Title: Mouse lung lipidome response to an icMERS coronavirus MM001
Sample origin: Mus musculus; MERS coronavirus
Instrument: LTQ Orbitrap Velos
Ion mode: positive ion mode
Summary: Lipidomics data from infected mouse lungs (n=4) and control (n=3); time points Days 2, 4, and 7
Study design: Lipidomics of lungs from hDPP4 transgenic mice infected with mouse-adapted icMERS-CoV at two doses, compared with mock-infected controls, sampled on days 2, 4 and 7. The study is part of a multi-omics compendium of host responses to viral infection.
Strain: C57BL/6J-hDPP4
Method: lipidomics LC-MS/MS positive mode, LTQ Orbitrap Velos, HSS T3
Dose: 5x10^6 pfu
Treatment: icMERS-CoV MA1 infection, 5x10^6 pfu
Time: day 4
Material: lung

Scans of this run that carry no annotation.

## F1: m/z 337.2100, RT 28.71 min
MZ	Abund
319.3457	1000
277.2346	94
301.3123	75
193.1075	65
151.1179	56
123.1386	48
295.2167	47
253.1986	46
291.3405	44
109.0846	44
179.1797	43
225.1433	41
207.1060	41
165.1390	39

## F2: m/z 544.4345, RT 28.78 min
MZ	Abund
184.0731	1000
104.1070	395
485.2627	171
526.3278	59
227.0819	49
146.9815	41
154.1201	40
526.4742	32
167.9932	29
123.1160	26
109.1014	23
95.0858	22
346.8425	20
127.9853	19

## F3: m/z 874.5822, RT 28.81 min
MZ	Abund
856.7196	1000
689.7544	276
838.6461	209
840.7207	172
184.0271	131
815.5864	87
756.6066	80
820.6782	71
857.6989	56
746.5886	49
733.6466	41
842.7366	38
506.4701	38
524.3790	35

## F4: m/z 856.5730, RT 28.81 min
MZ	Abund
184.0731	1000
255.2316	119
171.1377	102
124.9998	53
104.1070	21
227.2001	19
199.1690	16
185.0767	13

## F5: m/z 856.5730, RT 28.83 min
MZ	Abund
838.7439	1000
820.7407	187
255.2912	89
184.1496	86
524.5228	70
797.6384	46
715.7089	43
839.6985	31
671.8013	30
769.6953	30
822.7905	30
622.6410	27
812.8306	23
697.7189	22

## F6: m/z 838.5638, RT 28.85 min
MZ	Abund
820.6847	1000
779.5760	122
738.5825	103
653.6664	75
184.1220	66
697.7075	53
821.4747	37
698.5876	35
802.7395	35
795.5951	14
780.6649	10
806.7568	10

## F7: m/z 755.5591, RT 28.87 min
MZ	Abund
184.0730	1000
572.4746	129
146.9811	127
185.0770	101
550.4869	44
212.2078	37
255.9960	37
98.9846	36
153.0174	34
127.1026	33
658.9394	33

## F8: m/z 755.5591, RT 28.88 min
MZ	Abund
696.6375	1000
737.6945	699
184.0951	288
697.6842	282
738.5947	219
695.6787	161
572.6783	142
614.6880	96
719.8824	90
631.7766	89
657.7206	89
720.7582	83
642.4170	80
473.4397	75

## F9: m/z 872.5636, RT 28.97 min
MZ	Abund
854.7314	1000
836.6995	222
687.7389	209
744.6509	156
184.0591	146
686.6158	106
840.7908	102
838.7283	100
855.8118	90
754.6326	76
731.5748	60
812.7881	53
822.8435	51
504.5007	46

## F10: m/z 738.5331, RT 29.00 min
MZ	Abund
720.6237	1000
680.6226	231
184.0460	214
721.5693	161
597.4819	141
679.5972	123
729.7480	121
482.3027	109
706.5780	108
640.6409	96
675.6166	87
702.5391	83
678.5649	71
375.4056	61

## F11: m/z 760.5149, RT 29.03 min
MZ	Abund
520.4009	1000
502.4044	642
742.6317	433
184.1012	115
484.3631	59
505.2212	12

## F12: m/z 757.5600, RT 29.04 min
MZ	Abund
184.0729	1000
146.9816	176
574.4878	139
185.0764	136
698.4771	98
552.5062	79
757.5549	61
299.0586	54
281.0495	37
221.0836	34
225.0407	24
125.0003	24
466.0394	23
573.4765	23

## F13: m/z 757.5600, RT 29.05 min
MZ	Abund
698.5768	1000
739.6223	508
503.2245	311
281.0524	261
183.9810	223
697.5188	219
740.6003	183
429.1052	163
574.6220	104
616.5834	101
699.7635	98
340.9989	96
518.3206	63
355.1050	61

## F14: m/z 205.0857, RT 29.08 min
MZ	Abund
163.9691	1000
133.1333	731
162.9471	707
128.1248	624
203.0158	615

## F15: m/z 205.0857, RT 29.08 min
MZ	Abund
149.0827	1000
164.0516	205
149.9828	138
135.0805	119
163.1690	62
125.1111	45
177.1773	28
111.1486	21

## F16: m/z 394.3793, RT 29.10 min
MZ	Abund
377.4417	1000
376.4573	425
335.3198	57
358.4228	39
334.3950	38
366.3946	30
378.4262	29
296.3466	22
321.3856	22
111.1213	19
339.3250	18
364.1263	15
348.4164	15
183.1994	14

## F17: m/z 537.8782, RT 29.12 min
MZ	Abund
419.8512	1000
478.8645	938
184.0729	619
269.0989	454
322.9139	401
149.0449	375
301.0581	335
304.9033	315
104.1072	305
299.0616	296
283.0471	267
360.8381	246
281.0513	240
417.0334	237

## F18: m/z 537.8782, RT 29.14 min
MZ	Abund
521.2342	1000
520.5164	876
519.6025	503
505.2590	352
269.1163	148
478.7232	134
281.1396	116
283.1449	96
475.5580	78
282.0619	74
504.2384	57
184.0506	52
479.4999	51
419.7944	49

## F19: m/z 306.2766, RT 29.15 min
MZ	Abund
288.2425	1000
289.1903	485
176.2045	131
246.2267	128
260.3206	121
223.1469	117
194.1481	91
233.1765	84
208.1887	82
264.2457	72
278.2398	65
261.2436	64
164.0537	62
209.0402	57

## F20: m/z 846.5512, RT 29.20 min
MZ	Abund
828.7273	1000
184.1051	370
661.8212	236
812.7008	143
594.4563	133
705.6759	124
810.7666	109
680.5518	90
620.6361	87
718.6152	80
650.5933	77
829.7574	75
794.8188	72
478.4229	72

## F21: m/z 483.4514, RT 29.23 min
MZ	Abund
465.4029	1000
396.4600	719
466.4181	322
356.4297	95
438.5282	94
447.4788	50
227.2044	50
399.4391	44
357.3214	40
423.4804	35
424.4614	35
437.7108	35
427.2695	30
451.5023	30

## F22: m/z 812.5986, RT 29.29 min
MZ	Abund
227.2004	1000
199.1690	991
184.0733	667
629.4752	197
753.4677	51
207.9981	22
185.0774	15
125.0000	14
243.1957	12
133.0859	12
104.1071	11
271.2269	11

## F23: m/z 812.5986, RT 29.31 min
MZ	Abund
794.6776	1000
753.6050	992
227.2273	950
199.1666	602
627.6737	480
184.0553	201
671.6715	155
795.6927	135
776.6777	97
672.5709	71
572.3688	62
629.6603	56
359.3833	49
632.5446	48

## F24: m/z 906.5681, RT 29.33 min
MZ	Abund
674.6326	1000
688.6011	864
888.7118	760
746.6035	758
717.6226	429
760.6569	390
716.6339	380
622.5809	350
846.7401	225
754.7173	219
699.6033	177
184.1096	150
790.7173	141
860.7241	131

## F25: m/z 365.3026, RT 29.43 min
MZ	Abund
347.3263	1000
297.1614	431
307.3027	239
348.2344	120
305.3314	101
323.3550	89
309.2833	82
109.1303	65
319.3362	59
125.1277	58
225.1822	56
321.3616	54
221.2831	54
255.1067	52

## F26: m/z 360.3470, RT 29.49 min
MZ	Abund
343.3711	1000
315.2097	212
115.0616	163
192.2457	161
325.3502	116
206.2308	115
297.2602	102
301.2887	92
341.6917	86
319.2772	59
276.2379	58
344.1654	54
318.3202	53
205.2507	52

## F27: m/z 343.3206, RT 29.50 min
MZ	Abund
325.3624	1000
111.1396	176
287.3362	175
125.1489	116
259.0965	107
217.2605	81
227.2463	72
307.3080	68
298.2676	65
181.1633	50
253.2976	44
199.2179	42
327.2710	41
285.3420	40

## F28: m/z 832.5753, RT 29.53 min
MZ	Abund
814.6757	1000
798.6956	682
732.5970	490
184.0373	273
797.6685	245
796.6294	159
676.5634	141
714.5852	113
691.5343	87
355.0804	81
744.6489	80
647.6105	80
341.2719	53
773.6267	47

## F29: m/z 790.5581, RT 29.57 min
MZ	Abund
772.6710	1000
690.6234	670
650.6188	421
605.6734	139
184.1067	131
773.3262	48
754.7316	31
691.3295	26
649.9281	25
676.7323	12
651.3967	11
664.6764	11

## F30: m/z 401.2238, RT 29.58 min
MZ	Abund
345.2195	1000
383.3908	325
346.2146	132
356.4094	74
365.4062	72
384.3716	44
355.3467	41
311.3679	36
341.3347	27
273.2888	16
193.2284	16
261.2521	14
343.4004	12
271.2777	12

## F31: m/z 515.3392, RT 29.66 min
MZ	Abund
459.2656	1000
441.2543	294
403.2014	236
401.7353	27
219.2617	26
324.0927	25
107.9031	23
166.1951	23
100.9414	20

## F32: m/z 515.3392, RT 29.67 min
MZ	Abund
459.3780	1000
497.5308	212
441.3380	151
498.3977	51
479.5508	33
457.3236	25
455.1034	22
469.6799	18
460.4404	13
507.2788	12
295.3435	11
456.2235	11
452.4578	10

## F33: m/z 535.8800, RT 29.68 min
MZ	Abund
299.0615	1000
281.0512	817
415.0364	591
476.8705	489
149.0448	478
417.8567	200
344.9765	155
221.0840	136
359.0287	134
341.0189	120
503.1067	97
223.0627	90
167.0551	89
320.9189	56

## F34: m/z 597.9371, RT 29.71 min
MZ	Abund
580.5272	1000
579.5735	574
581.6359	282
537.6348	234
588.9081	210
313.3875	192
541.4615	171
270.2789	137
540.5283	135
471.4647	122
562.6276	121
538.5273	115
535.4236	106
473.5148	102

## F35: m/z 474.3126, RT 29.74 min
MZ	Abund
457.4091	1000
418.3576	765
458.0460	59
362.3098	57
417.4278	38
331.3114	31
414.0892	27
455.7480	25
416.4619	24
466.5660	23
439.4986	21
411.3647	18
419.2761	16
415.2935	15

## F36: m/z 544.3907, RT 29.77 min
MZ	Abund
184.0730	1000
104.1069	380
270.3153	111
485.2654	92
526.3237	52
401.2270	52
227.0830	43
526.4738	38
125.0007	34
149.1312	24
372.3603	23
531.3446	22
381.1441	21
224.0213	21

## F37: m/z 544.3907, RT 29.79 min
MZ	Abund
526.4131	1000
527.3443	337
184.1140	183
485.4882	169
486.4656	121
457.4015	115
481.4528	75
488.5320	69
509.4073	56
512.5163	45
413.3829	37
463.4410	36
499.4696	34
468.5302	34

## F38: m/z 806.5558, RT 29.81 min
MZ	Abund
788.6976	1000
184.0426	660
650.5809	577
772.6992	559
771.6907	199
706.5466	184
743.7007	147
694.6082	121
621.6669	119
689.5726	114
680.6035	109
676.6764	104
665.7218	83
747.6251	72

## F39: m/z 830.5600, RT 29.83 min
MZ	Abund
812.6655	1000
184.0225	320
650.5198	234
794.6516	221
796.7858	122
689.6122	95
496.3535	89
730.5530	80
632.6462	62
645.6573	61
478.4457	57
813.5428	52
674.6453	52
686.6064	48

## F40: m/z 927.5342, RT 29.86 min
MZ	Abund
184.0730	1000
742.5552	119
185.0760	94
614.5213	93
125.0003	78
774.2269	73
548.6400	72
204.7740	71
570.5501	69
192.7801	65

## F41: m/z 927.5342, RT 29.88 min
MZ	Abund
909.7314	1000
867.7148	278
667.6354	268
869.6925	165
840.6833	157
868.7200	151
910.7211	139
809.5770	138
891.7676	135
908.9790	125
715.6501	98
726.7057	97
742.7557	97
553.5779	91

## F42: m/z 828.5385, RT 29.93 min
MZ	Abund
810.6648	1000
184.0038	361
792.6427	171
769.5656	156
643.6331	62
650.5409	48
811.6565	46
662.4995	44
687.6014	42
784.6902	36
751.5143	35
796.5807	30
627.6567	29
794.8180	26

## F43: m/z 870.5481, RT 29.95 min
MZ	Abund
852.6926	1000
752.6102	666
766.6021	611
685.6927	319
740.7374	279
184.1003	269
777.7195	195
811.6680	141
794.6257	128
834.7609	120
776.6226	97
810.7061	97
852.0643	81
836.7382	73

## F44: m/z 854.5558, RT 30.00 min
MZ	Abund
836.6809	1000
795.5492	574
777.5878	172
184.0516	163
820.7421	150
796.5541	130
669.6156	115
818.6954	112
837.6412	88
713.6639	87
653.6098	78
766.5864	69
496.4736	58
811.6356	51

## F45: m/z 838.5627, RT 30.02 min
MZ	Abund
820.6450	1000
779.6224	275
697.5981	147
653.6640	98
184.0192	79
802.6836	56
780.6245	56
821.3711	36
655.6270	23
679.5762	22
778.7747	20
795.6998	19
740.5338	17
698.6260	17

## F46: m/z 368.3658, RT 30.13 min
MZ	Abund
340.4020	1000
350.3580	334
295.3080	158
351.2770	73
326.3844	72
308.3684	69
323.3681	41
341.4043	33
284.3301	33
327.2174	31
332.3964	29
319.3865	18
281.0309	15
322.3905	15

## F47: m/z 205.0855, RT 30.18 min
MZ	Abund
205.0836	1000
163.9675	897
135.1179	660
107.0849	531
121.1018	496

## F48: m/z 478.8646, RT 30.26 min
MZ	Abund
461.5145	1000
460.4492	876
446.5294	591
419.3163	398
421.4510	230
462.4840	161
447.5411	154
405.3972	138
420.3519	113
423.4979	110
443.5237	75
422.5195	74
432.7431	70
337.3732	60

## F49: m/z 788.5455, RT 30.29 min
MZ	Abund
770.6787	1000
184.0908	447
603.6743	161
650.6497	89
771.5302	55
754.7571	40
711.6799	35
752.7161	33
647.6074	33
688.5767	27
184.9696	20
729.6748	14
756.6141	13
629.7091	11

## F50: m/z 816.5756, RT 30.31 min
MZ	Abund
798.7286	1000
716.6422	380
676.6196	227
184.0786	108
675.6841	49
780.7076	35
631.7178	23
799.5377	21
702.6802	11
773.6326	10

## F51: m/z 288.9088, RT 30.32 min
MZ	Abund
271.2657	1000
205.1918	358
166.1930	281
243.0870	203
137.1469	157
272.1371	149
227.2400	127
189.2291	126
135.1505	105
229.2748	100
253.2857	97
187.2280	87
254.0871	80
149.1204	76

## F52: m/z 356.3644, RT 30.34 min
MZ	Abund
338.3417	1000
295.2991	222
296.3297	75
286.0092	63
285.0091	45
100.0760	44
297.3330	41
310.3101	37
268.3002	33
287.0073	29
109.1010	28
310.3416	25
314.8763	19
218.7546	17

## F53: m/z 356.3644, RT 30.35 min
MZ	Abund
338.3603	1000
339.2545	120
295.3036	91
311.2572	54
310.3554	51
296.3154	33
283.1796	16
268.0842	14
297.2891	13
321.3828	12

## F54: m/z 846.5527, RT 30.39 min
MZ	Abund
828.6567	1000
661.6623	284
184.0287	280
620.4744	192
810.6830	139
812.7461	120
705.5903	117
786.7103	95
774.5942	86
686.5758	72
674.6129	70
756.6670	70
650.5364	69
700.6669	69

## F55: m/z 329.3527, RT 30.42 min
MZ	Abund
311.2879	1000
312.3572	899
253.0871	662
255.1945	368
251.0937	361
268.3225	321
269.2429	283
285.2557	264
204.2628	251
273.2768	235
283.2995	197
301.3021	193
287.3304	186
183.0435	172

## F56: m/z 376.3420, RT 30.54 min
MZ	Abund
300.3132	1000
156.1386	870
335.8292	697
358.2381	475
188.2271	423
367.3758	416
202.8508	413
101.0066	400
281.2607	384
99.8626	352

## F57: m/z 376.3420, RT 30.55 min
MZ	Abund
359.4048	1000
358.3650	549
341.3981	268
316.3662	247
317.2529	88
333.3778	85
331.3687	84
318.3367	68
302.3696	59
345.3030	57
250.2604	55
299.3189	47
313.2992	45
367.3763	41

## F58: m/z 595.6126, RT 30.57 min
MZ	Abund
577.5347	1000
578.5210	657
535.8441	351
537.7217	235
550.6530	179
299.2261	171
183.9997	169
563.7570	149
521.4435	142
586.8717	136
507.4916	127
502.2944	119
463.4310	116
559.6620	97

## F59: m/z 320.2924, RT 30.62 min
MZ	Abund
302.2879	1000
303.2549	524
236.2458	204
265.2112	161
260.2241	157
264.2336	133
222.2635	115
211.0211	111
284.3102	111
208.2516	110
261.2365	109
285.2260	107
278.3031	92
166.1135	82

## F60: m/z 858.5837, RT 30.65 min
MZ	Abund
840.7358	1000
822.7281	266
184.1657	111
673.6761	80
799.7201	59
824.7843	53
841.6464	47
700.6177	39
717.7477	35
770.7123	26
771.7902	21
740.6732	20
598.6929	18
758.7473	17
